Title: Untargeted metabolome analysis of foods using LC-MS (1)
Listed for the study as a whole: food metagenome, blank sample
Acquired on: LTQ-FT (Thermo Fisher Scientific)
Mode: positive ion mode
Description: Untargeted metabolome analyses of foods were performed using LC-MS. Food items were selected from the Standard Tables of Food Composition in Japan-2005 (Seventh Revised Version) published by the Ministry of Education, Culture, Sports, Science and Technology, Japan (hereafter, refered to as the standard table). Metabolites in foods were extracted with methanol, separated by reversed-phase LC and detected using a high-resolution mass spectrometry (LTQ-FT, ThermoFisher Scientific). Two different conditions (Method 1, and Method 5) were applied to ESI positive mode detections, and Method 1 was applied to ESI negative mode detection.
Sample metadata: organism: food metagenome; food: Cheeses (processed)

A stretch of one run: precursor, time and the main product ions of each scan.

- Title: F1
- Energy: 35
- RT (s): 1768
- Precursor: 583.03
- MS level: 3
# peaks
1) 226.0909: 6
2) 355.2973: 6
3) 365.3334: 12
4) 400.5213: 3
5) 436.5138: 3
6) 454.3691: 9
7) 470.5020: 9
8) 483.6877: 3
9) 493.1373: 4
10) 507.0126: 3
11) 519.3703: 21
12) 520.5291: 13
13) 526.2246: 13
14) 529.5240: 3
15) 530.7766: 3
16) 534.1605: 11
17) 539.8089: 19
18) 544.5506: 19
19) 545.5410: 23
20) 549.9285: 55
21) 551.0836: 12
22) 552.1841: 3
23) 562.3942: 12
24) 565.4400: 15
25) 568.0089: 21
26) 571.3344: 46
27) 572.6038: 4
28) 573.8326: 100

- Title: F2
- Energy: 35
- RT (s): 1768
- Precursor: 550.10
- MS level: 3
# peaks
1) 226.0187: 5
2) 294.5052: 5
3) 351.8879: 5
4) 356.4517: 7
5) 365.5239: 16
6) 436.4476: 8
7) 437.3921: 7
8) 450.9390: 8
9) 456.3955: 5
10) 469.0330: 5
11) 487.3495: 23
12) 488.2289: 6
13) 493.2606: 31
14) 497.9888: 8
15) 498.6166: 7
16) 505.1149: 13
17) 506.9821: 18
18) 512.0764: 29
19) 512.8188: 10
20) 519.3743: 13
21) 528.9307: 10
22) 530.1470: 9
23) 532.6220: 7
24) 534.7711: 36
25) 538.3765: 100
26) 540.5891: 79
27) 541.4387: 10
28) 544.2436: 10

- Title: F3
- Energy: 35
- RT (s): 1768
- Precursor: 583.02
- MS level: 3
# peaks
1) 226.0454: 5
2) 355.2668: 9
3) 365.4945: 6
4) 421.0543: 5
5) 437.2562: 6
6) 454.4192: 15
7) 477.4463: 5
8) 483.8571: 9
9) 501.5279: 11
10) 506.9913: 13
11) 519.4693: 36
12) 520.3788: 17
13) 521.0480: 10
14) 526.3669: 27
15) 535.2409: 6
16) 538.9741: 21
17) 540.0123: 23
18) 543.5925: 6
19) 545.0885: 25
20) 549.2440: 9
21) 550.0779: 70
22) 560.4487: 5
23) 563.0977: 4
24) 565.3923: 10
25) 567.6395: 13
26) 571.1988: 100
27) 571.9208: 10
28) 573.5809: 78

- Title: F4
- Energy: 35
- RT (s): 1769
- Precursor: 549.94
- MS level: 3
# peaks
1) 226.1611: 7
2) 253.3627: 9
3) 281.2409: 6
4) 310.7185: 10
5) 355.3432: 12
6) 424.5320: 6
7) 429.1721: 33
8) 444.8222: 6
9) 458.5168: 7
10) 460.2020: 9
11) 469.2727: 9
12) 479.7775: 6
13) 485.8807: 9
14) 487.5817: 18
15) 488.9937: 18
16) 501.7149: 14
17) 502.6523: 15
18) 505.3558: 13
19) 507.3101: 15
20) 512.1339: 29
21) 519.5159: 19
22) 528.5528: 12
23) 532.2917: 20
24) 534.3539: 29
25) 534.9549: 7
26) 538.2060: 100
27) 538.9916: 28
28) 540.6702: 50

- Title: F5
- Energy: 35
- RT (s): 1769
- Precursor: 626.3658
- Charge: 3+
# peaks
1) 550.0375: 22
2) 562.0816: 2
3) 573.7341: 7
4) 577.2398: 7
5) 583.0374: 100
6) 585.4317: 3
7) 614.7458: 3
8) 647.2784: 12
9) 680.1559: 3
10) 759.7729: 4
11) 824.3112: 12
12) 825.2548: 2
13) 873.4949: 2
14) 874.3459: 3

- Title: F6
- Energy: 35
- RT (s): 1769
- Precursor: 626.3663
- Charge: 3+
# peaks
1) 544.0807: 2
2) 549.9300: 18
3) 573.7227: 8
4) 577.2767: 8
5) 582.9905: 100
6) 585.4232: 3
7) 614.5065: 2
8) 615.1160: 2
9) 647.2018: 12
10) 759.7311: 5
11) 824.1030: 9
12) 824.7307: 9
13) 873.8516: 5

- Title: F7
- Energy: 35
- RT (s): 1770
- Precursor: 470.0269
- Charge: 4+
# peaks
1) 412.6948: 8
2) 430.3854: 6
3) 437.4479: 30
4) 506.9189: 3
5) 550.0857: 56
6) 583.0563: 100

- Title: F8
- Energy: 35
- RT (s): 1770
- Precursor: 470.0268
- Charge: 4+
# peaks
1) 412.7892: 12
2) 430.4678: 6
3) 437.3667: 28
4) 549.9039: 57
5) 582.9514: 100
6) 583.6829: 3

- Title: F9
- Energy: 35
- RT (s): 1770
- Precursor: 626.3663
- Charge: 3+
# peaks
1) 550.0759: 17
2) 573.5666: 3
3) 577.2503: 9
4) 583.0859: 100
5) 585.3586: 2
6) 615.2729: 2
7) 647.2033: 10
8) 759.6628: 2
9) 824.4142: 12
10) 825.3686: 3
11) 873.7227: 4

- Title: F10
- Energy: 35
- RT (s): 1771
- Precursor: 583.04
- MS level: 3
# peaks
1) 226.1566: 7
2) 354.9492: 5
3) 365.5433: 7
4) 429.8030: 4
5) 454.2897: 12
6) 470.5773: 3
7) 483.7611: 3
8) 487.3751: 4
9) 497.3677: 5
10) 507.1323: 13
11) 519.4857: 19
12) 520.4747: 14
13) 526.1647: 24
14) 527.0530: 6
15) 535.0251: 8
16) 539.0696: 7
17) 540.2344: 14
18) 544.0355: 14
19) 544.9660: 13
20) 545.7484: 4
21) 548.2519: 5
22) 550.0173: 40
23) 557.5523: 6
24) 562.6567: 17
25) 567.8609: 18
26) 571.4342: 100
27) 573.5820: 50
28) 574.2885: 13

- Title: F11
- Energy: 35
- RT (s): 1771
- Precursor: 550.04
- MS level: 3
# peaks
1) 204.1783: 10
2) 226.0254: 5
3) 253.2038: 5
4) 259.1916: 7
5) 299.0886: 4
6) 348.2901: 6
7) 366.4279: 18
8) 382.2545: 6
9) 438.4845: 8
10) 441.2003: 16
11) 448.4625: 9
12) 450.4734: 15
13) 451.4543: 18
14) 474.1775: 6
15) 493.2301: 33
16) 498.1941: 17
17) 500.9922: 23
18) 502.0456: 6
19) 506.2343: 33
20) 506.8618: 18
21) 507.4894: 42
22) 511.9490: 66
23) 519.6440: 9
24) 532.6730: 19
25) 538.0894: 100
26) 538.8009: 86
27) 540.5827: 17
28) 543.7750: 25

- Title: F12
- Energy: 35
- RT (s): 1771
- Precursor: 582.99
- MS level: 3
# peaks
1) 226.2626: 7
2) 235.1653: 7
3) 254.3065: 7
4) 365.4684: 25
5) 428.7103: 6
6) 430.1152: 6
7) 454.4556: 10
8) 465.9025: 6
9) 483.5369: 9
10) 498.1511: 8
11) 507.2277: 26
12) 511.6844: 13
13) 519.2913: 35
14) 520.4638: 7
15) 525.9898: 15
16) 526.7099: 8
17) 534.1503: 7
18) 540.6151: 17
19) 544.8767: 32
20) 545.9339: 11
21) 549.6503: 28
22) 550.3820: 15
23) 562.1490: 10
24) 567.7198: 18
25) 571.1926: 82
26) 571.8875: 28
27) 573.6116: 100
28) 574.7728: 10

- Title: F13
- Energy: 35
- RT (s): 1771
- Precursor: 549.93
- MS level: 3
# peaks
1) 266.3748: 8
2) 339.4984: 9
3) 355.3969: 13
4) 382.5858: 8
5) 396.5662: 10
6) 404.6970: 38
7) 408.6000: 8
8) 436.5723: 17
9) 450.4792: 7
10) 459.5052: 17
11) 462.4975: 19
12) 468.4765: 15
13) 486.0617: 8
14) 488.0070: 33
15) 493.0639: 15
16) 497.8154: 10
17) 504.3013: 9
18) 507.1356: 20
19) 511.8505: 23
20) 512.6418: 9
21) 519.4568: 20
22) 520.1786: 13
23) 524.8419: 14
24) 529.2656: 18
25) 530.3715: 14
26) 534.9313: 68
27) 538.4654: 100
28) 540.5861: 54

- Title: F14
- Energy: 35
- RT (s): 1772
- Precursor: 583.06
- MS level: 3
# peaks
1) 254.3953: 6
2) 355.2349: 8
3) 365.4861: 16
4) 366.4185: 5
5) 454.3083: 7
6) 483.7166: 13
7) 487.0389: 7
8) 498.3764: 7
9) 501.2795: 6
10) 502.1130: 9
11) 506.8705: 14
12) 519.5259: 34
13) 520.4350: 17
14) 526.4713: 25
15) 530.9968: 11
16) 534.6050: 10
17) 538.9805: 17
18) 540.1387: 39
19) 543.8037: 10
20) 544.5513: 23
21) 550.0486: 40
22) 550.9821: 7
23) 562.7126: 10
24) 565.4681: 13
25) 567.5850: 12
26) 568.2796: 14
27) 571.3076: 100
28) 573.7173: 80

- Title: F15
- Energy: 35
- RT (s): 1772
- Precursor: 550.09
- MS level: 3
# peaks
1) 254.2321: 8
2) 365.6769: 8
3) 388.0684: 5
4) 423.4606: 10
5) 437.5883: 10
6) 444.4879: 13
7) 450.4696: 11
8) 456.6389: 5
9) 459.4664: 10
10) 487.5726: 17
11) 488.9189: 10
12) 491.1893: 10
13) 492.9340: 19
14) 493.7562: 11
15) 497.6569: 12
16) 501.4395: 15
17) 506.7167: 19
18) 507.4031: 6
19) 511.9283: 25
20) 513.1136: 25
21) 519.4858: 14
22) 520.4404: 11
23) 532.5021: 14
24) 534.8608: 37
25) 538.2128: 100
26) 540.7620: 72
27) 542.6738: 8
28) 543.8539: 22

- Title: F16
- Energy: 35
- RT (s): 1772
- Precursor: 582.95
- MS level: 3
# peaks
1) 254.2076: 5
2) 351.3961: 4
3) 355.4877: 5
4) 365.3151: 10
5) 454.2213: 7
6) 464.2342: 5
7) 477.4891: 4
8) 483.5833: 8
9) 497.5582: 5
10) 500.9926: 5
11) 501.6721: 4
12) 506.9970: 5
13) 519.4603: 17
14) 520.7824: 4
15) 526.2570: 27
16) 534.8223: 4
17) 538.4426: 9
18) 539.7875: 27
19) 544.5778: 10
20) 545.3959: 18
21) 549.8973: 68
22) 554.3609: 5
23) 561.8607: 5
24) 562.9072: 13
25) 565.2574: 12
26) 567.7031: 30
27) 571.2638: 98
28) 573.6385: 100

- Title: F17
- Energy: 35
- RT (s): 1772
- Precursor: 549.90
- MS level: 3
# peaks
1) 225.9944: 8
2) 365.2948: 12
3) 388.3484: 5
4) 420.0032: 9
5) 426.6615: 7
6) 431.7355: 13
7) 436.5833: 7
8) 437.5473: 17
9) 444.1746: 8
10) 464.4937: 11
11) 493.2444: 31
12) 501.0948: 24
13) 506.4068: 5
14) 507.1987: 11
15) 511.5412: 22
16) 512.3340: 6
17) 518.0557: 6
18) 519.5568: 14
19) 522.9946: 7
20) 529.1229: 30
21) 530.7634: 7
22) 532.5630: 13
23) 533.2946: 8
24) 534.9108: 32
25) 537.7156: 14
26) 538.3887: 100
27) 540.6339: 77
28) 544.3831: 6

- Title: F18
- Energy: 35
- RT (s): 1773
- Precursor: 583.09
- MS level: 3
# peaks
1) 254.1847: 6
2) 355.3119: 6
3) 365.4072: 5
4) 428.0289: 6
5) 437.3864: 10
6) 437.9936: 5
7) 454.3322: 23
8) 483.4840: 7
9) 501.3762: 6
10) 507.1505: 37
11) 517.0384: 8
12) 519.6519: 28
13) 520.4459: 6
14) 524.9932: 8
15) 539.6584: 33
16) 540.6506: 6
17) 544.7968: 25
18) 545.5717: 19
19) 549.9823: 54
20) 554.3142: 7
21) 559.9678: 5
22) 562.6469: 16
23) 567.6573: 33
24) 568.6382: 15
25) 571.3768: 100
26) 572.1846: 28
27) 573.6569: 67
28) 574.3204: 13

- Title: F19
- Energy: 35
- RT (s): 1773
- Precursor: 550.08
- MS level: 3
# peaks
1) 355.4440: 5
2) 429.3525: 16
3) 437.3777: 11
4) 444.9303: 9
5) 469.1547: 7
6) 487.2352: 6
7) 487.8640: 9
8) 492.7122: 7
9) 493.4890: 25
10) 497.7687: 4
11) 498.4765: 7
12) 500.4608: 4
13) 505.6730: 4
14) 506.8435: 8
15) 512.0856: 11
16) 512.9631: 10
17) 519.4849: 4
18) 520.5676: 8
19) 526.4879: 8
20) 529.1838: 9
21) 530.4669: 8
22) 534.8227: 43
23) 536.1557: 6
24) 538.3088: 100
25) 539.1346: 29
26) 540.7408: 64
27) 541.6667: 7
28) 544.1614: 5

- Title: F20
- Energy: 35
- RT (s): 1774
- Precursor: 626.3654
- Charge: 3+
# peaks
1) 519.4498: 2
2) 549.9336: 16
3) 550.6494: 4
4) 567.9669: 3
5) 573.7061: 9
6) 577.2338: 8
7) 583.1124: 100
8) 585.4551: 3
9) 614.6773: 4
10) 647.2482: 13
11) 680.1387: 3
12) 759.7267: 3
13) 824.2922: 11
14) 825.2458: 3
15) 873.8725: 5

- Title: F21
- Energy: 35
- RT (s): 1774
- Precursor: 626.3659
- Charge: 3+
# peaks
1) 549.9196: 18
2) 568.0601: 2
3) 573.6649: 7
4) 577.1558: 10
5) 582.9916: 100
6) 585.4101: 3
7) 611.3507: 3
8) 614.8047: 4
9) 647.1936: 12
10) 759.5779: 3
11) 824.2736: 15
12) 873.7673: 6

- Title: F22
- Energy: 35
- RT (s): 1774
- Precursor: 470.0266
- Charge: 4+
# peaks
1) 412.7200: 9
2) 430.5924: 7
3) 437.4875: 27
4) 506.8694: 2
5) 550.0339: 57
6) 583.0374: 100

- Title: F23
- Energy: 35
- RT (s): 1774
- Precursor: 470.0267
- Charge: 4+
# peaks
1) 412.7012: 11
2) 430.3456: 7
3) 437.3700: 27
4) 549.9146: 65
5) 582.9377: 100

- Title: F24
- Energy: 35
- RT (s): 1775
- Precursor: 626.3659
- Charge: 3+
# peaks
1) 550.2125: 18
2) 573.7406: 6
3) 577.2149: 8
4) 583.0901: 100
5) 585.4841: 2
6) 614.5550: 4
7) 615.5490: 2
8) 647.2115: 11
9) 759.6368: 2
10) 760.5555: 2
11) 824.0873: 5
12) 824.7897: 9
13) 873.8851: 2

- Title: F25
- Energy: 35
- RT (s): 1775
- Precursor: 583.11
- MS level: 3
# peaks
1) 226.1296: 11
2) 364.4636: 6
3) 365.5645: 9
4) 429.4963: 5
5) 454.1787: 8
6) 478.3425: 6
7) 487.8589: 10
8) 492.2036: 7
9) 497.3425: 9
10) 501.9246: 20
11) 506.9206: 18
12) 519.3720: 21
13) 520.2205: 10
14) 521.0078: 13
15) 525.9708: 24
16) 526.6655: 25
17) 530.7156: 6
18) 539.3504: 9
19) 540.1749: 29
20) 544.9443: 18
21) 545.7928: 26
22) 547.4783: 7
23) 549.8709: 27
24) 550.8159: 5
25) 562.3102: 7
26) 567.7483: 30
27) 571.5229: 100
28) 573.7465: 97

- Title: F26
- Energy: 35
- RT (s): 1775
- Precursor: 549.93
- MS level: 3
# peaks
1) 225.9461: 7
2) 251.2912: 2
3) 254.2521: 3
4) 274.7493: 2
5) 282.3832: 2
6) 310.8102: 9
7) 339.3543: 7
8) 355.1284: 4
9) 365.8616: 6
10) 373.9727: 12
11) 377.4718: 10
12) 380.7819: 7
13) 421.8989: 14
14) 469.0257: 45
15) 475.5056: 5
16) 483.8309: 10
17) 487.7452: 25
18) 493.1891: 23
19) 493.8754: 19
20) 498.0786: 14
21) 511.8039: 9
22) 519.6638: 22
23) 530.4695: 23
24) 533.4124: 3
25) 537.9813: 100
26) 538.9058: 10
27) 540.1506: 9
28) 540.7722: 63

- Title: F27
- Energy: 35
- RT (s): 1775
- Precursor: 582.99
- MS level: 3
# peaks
1) 226.2037: 12
2) 355.0242: 17
3) 365.6592: 14
4) 382.3989: 10
5) 450.5013: 9
6) 454.2800: 20
7) 459.0975: 10
8) 461.8105: 11
9) 464.3458: 24
10) 468.9492: 9
11) 483.5823: 11
12) 498.4798: 12
13) 501.2745: 13
14) 510.8487: 11
15) 519.4927: 31
16) 520.5207: 19
17) 526.4539: 71
18) 534.9905: 15
19) 540.2082: 43
20) 544.0186: 16
21) 544.7858: 36
22) 545.5388: 14
23) 550.0700: 57
24) 562.1746: 41
25) 563.6161: 11
26) 567.7080: 37
27) 571.2436: 100
28) 573.6129: 65

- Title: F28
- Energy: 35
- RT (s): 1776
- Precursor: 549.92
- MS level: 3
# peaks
1) 231.8644: 14
2) 338.2815: 27
3) 364.1509: 5
4) 398.7728: 12
5) 429.4196: 8
6) 431.8318: 9
7) 442.4359: 8
8) 458.4750: 8
9) 468.6359: 23
10) 474.9154: 6
11) 475.6926: 8
12) 476.9503: 19
13) 484.3584: 9
14) 487.3981: 18
15) 493.0455: 27
16) 499.0514: 12
17) 501.0892: 49
18) 507.0297: 6
19) 508.2151: 5
20) 512.7179: 35
21) 519.4178: 48
22) 522.4830: 21
23) 535.2102: 69
24) 538.2305: 100
25) 540.7247: 78

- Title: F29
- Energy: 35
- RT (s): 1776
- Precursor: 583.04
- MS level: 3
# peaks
1) 351.5579: 13
2) 355.2149: 7
3) 365.5216: 8
4) 454.3021: 6
5) 458.8348: 6
6) 483.8409: 6
7) 501.4543: 5
8) 502.2214: 4
9) 507.2231: 6
10) 519.4943: 31
11) 520.8754: 12
12) 526.2200: 37
13) 534.6269: 9
14) 538.9625: 5
15) 539.6171: 6
16) 540.2465: 15
17) 544.5076: 17
18) 546.2307: 5
19) 549.9064: 51
20) 563.6745: 10
21) 565.4160: 6
22) 567.6027: 20
23) 568.2581: 12
24) 571.2509: 100
25) 571.9549: 8
26) 573.5381: 44
27) 574.3051: 11
28) 576.9536: 7

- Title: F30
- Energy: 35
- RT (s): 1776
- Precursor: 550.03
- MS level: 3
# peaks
1) 254.2625: 8
2) 365.4415: 14
3) 429.4787: 6
4) 437.4415: 11
5) 450.7615: 10
6) 456.3801: 19
7) 468.7010: 7
8) 474.7401: 10
9) 481.2892: 12
10) 487.5385: 30
11) 489.3940: 10
12) 493.2051: 18
13) 497.6596: 15
14) 500.4208: 11
15) 506.7933: 34
16) 512.2849: 41
17) 513.1877: 6
18) 517.8032: 7
19) 519.4918: 23
20) 525.6165: 6
21) 529.2819: 32
22) 532.7900: 5
23) 534.2801: 13
24) 535.3107: 13
25) 538.0637: 100
26) 538.7324: 36
27) 540.8083: 53
28) 544.4836: 12
